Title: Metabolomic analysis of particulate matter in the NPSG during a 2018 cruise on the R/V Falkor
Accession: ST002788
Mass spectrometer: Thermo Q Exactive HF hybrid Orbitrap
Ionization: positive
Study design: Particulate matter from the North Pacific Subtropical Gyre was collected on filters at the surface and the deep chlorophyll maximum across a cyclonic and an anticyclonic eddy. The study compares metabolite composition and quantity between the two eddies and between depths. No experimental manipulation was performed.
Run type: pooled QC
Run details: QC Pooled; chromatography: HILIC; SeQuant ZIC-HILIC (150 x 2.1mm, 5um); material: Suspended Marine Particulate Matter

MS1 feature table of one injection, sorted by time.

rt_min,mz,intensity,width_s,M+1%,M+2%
14.12,150.091,3.6e4,15,-,-
14.12,101.108,3.2e4,20,-,-
14.12,104.082,2.6e4,7,-,-
14.13,281.920,6.8e4,45,-,-
14.13,75.100,4.4e4,528,-,-
14.13,499.825,3.4e4,19,-,-
14.13,64.017,3.2e4,6,-,-
14.13,340.349,2.8e4,5,-,-
14.13,273.134,2.8e4,4,-,-
14.15,225.112,6.0e4,63,-,-
14.15,102.128,3.8e4,33,-,-
14.15,199.181,3.5e4,10,-,-
14.16,162.972,3.0e4,14,-,-
14.19,142.939,3.9e4,29,-,-
14.21,95.049,6.0e4,18,-,-
14.21,266.007,4.8e4,28,-,-
14.21,379.938,4.7e4,48,-,-
14.21,167.154,4.6e4,104,-,-
14.21,223.023,4.3e4,24,-,-
14.21,364.962,4.3e4,33,-,-
14.21,183.138,3.2e4,10,-,-
14.21,261.989,2.8e4,7,-,-
14.21,209.154,2.6e4,11,-,-
14.21,397.914,2.6e4,5,-,-
14.22,242.977,2.0e5,58,23,30
14.22,258.955,1.0e5,33,-,-
14.22,386.931,9.4e4,43,-,-
14.22,228.196,7.4e4,510,-,-
14.22,131.070,3.9e4,173,-,-
14.22,299.931,3.7e4,24,-,-
14.22,132.965,3.0e4,5,-,-
14.22,168.102,3.0e4,23,-,-
14.24,276.196,2.0e5,658,-,-
14.24,285.005,8.0e4,37,-,-
14.24,299.981,7.6e4,32,-,-
14.24,283.154,4.1e4,52,-,-
14.24,276.181,4.0e4,253,-,-
14.24,269.139,3.9e4,83,-,-
14.24,60.058,3.8e4,55,-,-
14.24,177.128,3.7e4,48,-,-
14.24,225.980,3.6e4,17,-,-
14.24,228.233,3.5e4,23,-,-
14.24,163.112,2.9e4,28,-,-
14.24,184.057,2.9e4,13,-,-
14.25,227.128,1.7e5,312,-,-
14.25,286.001,8.6e4,44,-,-
14.25,349.969,6.3e4,36,-,-
14.25,327.994,4.6e4,52,-,-
14.25,187.097,4.2e4,289,-,-
14.25,273.133,2.9e4,13,-,-
14.27,127.076,9.3e4,407,-,-
14.27,350.964,6.2e4,45,-,-
14.27,129.091,4.6e4,53,-,-
14.27,119.069,3.5e4,36,-,-
14.27,153.077,3.2e4,87,-,-
14.27,111.067,2.8e4,8,-,-
14.27,332.207,2.7e4,35,-,-
14.28,172.097,3.0e4,12,-,-
14.30,226.976,4.1e4,46,-,-
14.30,237.911,4.0e4,115,-,-
14.30,149.082,3.6e4,119,-,-
14.30,278.212,3.4e4,60,-,-
14.31,146.081,5.9e4,184,-,-
14.31,230.139,4.2e4,195,-,-
14.31,286.967,3.9e4,30,-,-
14.34,260.988,8.3e4,39,-,-
14.34,473.958,5.0e4,21,-,-
14.34,161.096,4.2e4,255,-,-
14.34,320.171,3.1e4,23,-,-
14.36,115.095,3.8e4,44,-,-
14.36,229.107,3.4e4,11,-,-
14.36,157.170,3.0e4,12,-,-
14.36,341.196,2.6e4,13,-,-
14.39,127.112,2.8e4,65,-,-
14.40,167.047,1.4e5,258,-,-
14.40,285.030,4.7e4,37,-,-
14.40,245.139,3.3e4,55,-,-
14.40,96.056,2.9e4,5,-,-
14.42,112.086,2.8e4,20,-,-
14.44,163.098,3.2e4,29,-,-
14.45,207.073,4.8e4,136,-,-
14.47,128.082,2.7e4,11,-,-
14.48,195.025,6.9e4,44,-,-
14.48,192.138,3.2e4,46,-,-
14.50,141.007,5.0e4,6,-,-
14.50,95.050,4.9e4,44,-,-
14.50,106.038,2.9e4,28,-,-
14.50,183.033,2.8e4,27,-,-
14.50,198.149,2.7e4,20,-,-
14.50,227.278,2.6e4,6,-,-
14.51,442.884,4.4e4,7,-,-
14.51,202.180,3.2e4,30,-,-
14.54,468.905,5.0e4,18,-,-
14.54,115.557,3.4e4,55,-,-
14.54,85.065,3.0e4,8,-,-
14.54,172.133,2.9e4,14,-,-
14.54,98.097,2.8e4,12,-,-
14.56,470.902,2.8e4,7,-,-
14.56,364.197,2.7e4,8,-,-
14.56,183.138,2.6e4,33,-,-
14.57,344.916,4.1e4,12,-,-
14.57,136.112,3.1e4,199,-,-
14.57,179.054,3.1e4,37,-,-
14.57,354.940,3.1e4,26,-,-
14.57,450.948,3.0e4,37,-,-
14.57,469.905,2.7e4,11,-,-
14.57,157.170,2.6e4,20,-,-
14.59,96.056,3.2e4,103,-,-
14.59,112.087,3.1e4,20,-,-
14.61,224.037,4.9e4,33,-,-
14.61,241.943,4.8e4,41,-,-
14.61,341.994,4.0e4,25,-,-
14.61,222.149,3.2e4,7,-,-
14.61,122.689,2.9e4,26,-,-
14.61,126.078,2.8e4,20,-,-
14.62,282.970,7.3e4,38,-,-
14.62,139.087,3.4e4,42,-,-
14.62,160.097,2.8e4,12,-,-
14.62,302.160,2.7e4,10,-,-
14.64,267.159,3.3e4,145,-,-
14.64,137.060,2.8e4,28,-,-
14.64,279.159,2.6e4,13,-,-
14.65,184.057,2.7e4,16,-,-
14.67,218.139,3.6e4,72,-,-
14.67,228.123,3.1e4,8,-,-
14.67,290.269,2.8e4,31,-,-
14.67,202.108,2.6e4,6,-,-
14.68,143.004,3.3e4,41,-,-
14.68,142.048,3.0e4,27,-,-
14.70,140.082,4.8e4,108,-,-
14.70,136.087,3.3e4,43,-,-
14.70,290.196,3.0e4,8,-,-
14.70,143.107,2.9e4,60,-,-
14.71,356.280,2.8e4,12,-,-
14.71,117.103,2.6e4,13,-,-
14.73,264.144,4.4e4,212,-,-
14.73,174.113,3.6e4,339,-,-
14.73,143.070,3.0e4,53,-,-
14.74,232.119,3.1e4,16,-,-
14.74,172.133,3.0e4,33,-,-
14.76,322.186,4.8e4,261,-,-
14.76,250.129,4.1e4,324,-,-
14.76,151.148,3.5e4,81,-,-
14.78,137.056,3.1e4,53,-,-
14.78,72.045,2.6e4,25,-,-
14.82,135.067,3.0e4,35,-,-
14.82,332.207,2.8e4,36,-,-
14.85,90.526,3.1e4,70,-,-
14.85,98.069,3.0e4,30,-,-
14.87,145.935,2.6e4,27,-,-
14.88,183.033,2.7e4,52,-,-
14.90,340.960,3.6e4,38,-,-
14.91,93.041,3.5e4,87,-,-
14.95,376.233,3.8e4,108,-,-
14.95,151.098,3.1e4,28,-,-
14.95,396.037,2.9e4,6,-,-
14.95,199.181,2.8e4,32,-,-
14.96,189.160,7.7e4,19,-,-
14.96,93.022,2.7e4,40,-,-
14.98,203.998,1.5e5,4,-,-
14.98,413.988,4.6e4,92,-,-
14.98,350.965,4.2e4,26,-,-
14.98,126.103,4.1e4,119,-,-
14.98,102.067,3.8e4,43,-,-
14.98,126.035,3.7e4,377,-,-
14.98,105.066,3.5e4,85,-,-
14.98,74.072,3.3e4,29,-,-
14.98,222.149,2.9e4,12,-,-
14.98,229.107,2.8e4,5,-,-
14.98,153.128,2.7e4,29,-,-
14.98,85.065,2.7e4,24,-,-
15.01,126.078,3.6e4,35,-,-
15.05,184.029,8.7e4,266,-,-
15.05,341.995,3.2e4,8,-,-
15.05,236.953,3.1e4,6,-,-
15.05,90.056,3.0e4,125,-,-
15.07,179.054,3.2e4,27,-,-
15.07,138.103,2.7e4,7,-,-
15.08,232.119,3.4e4,19,-,-
15.08,60.058,3.2e4,14,-,-
15.08,172.097,2.6e4,33,-,-
15.08,130.933,2.6e4,10,-,-
15.10,105.954,5.7e4,457,-,-
15.10,145.979,2.8e4,44,-,-
15.10,148.087,2.6e4,17,-,-
15.13,119.036,3.5e4,43,-,-
15.13,279.159,3.0e4,15,-,-
15.13,356.280,2.8e4,18,-,-
15.15,112.087,2.8e4,18,-,-
15.16,151.098,2.9e4,50,-,-
15.19,232.191,2.6e4,6,-,-
15.21,86.072,3.1e4,62,-,-
15.22,222.149,2.9e4,53,-,-
15.22,247.167,2.6e4,33,-,-
15.24,241.107,3.0e4,81,-,-
15.25,167.067,1.0e5,273,-,-
15.25,140.067,3.7e4,75,-,-
15.25,99.532,2.7e4,29,-,-
15.27,165.064,5.6e4,12,-,-
15.27,133.097,3.9e4,30,-,-
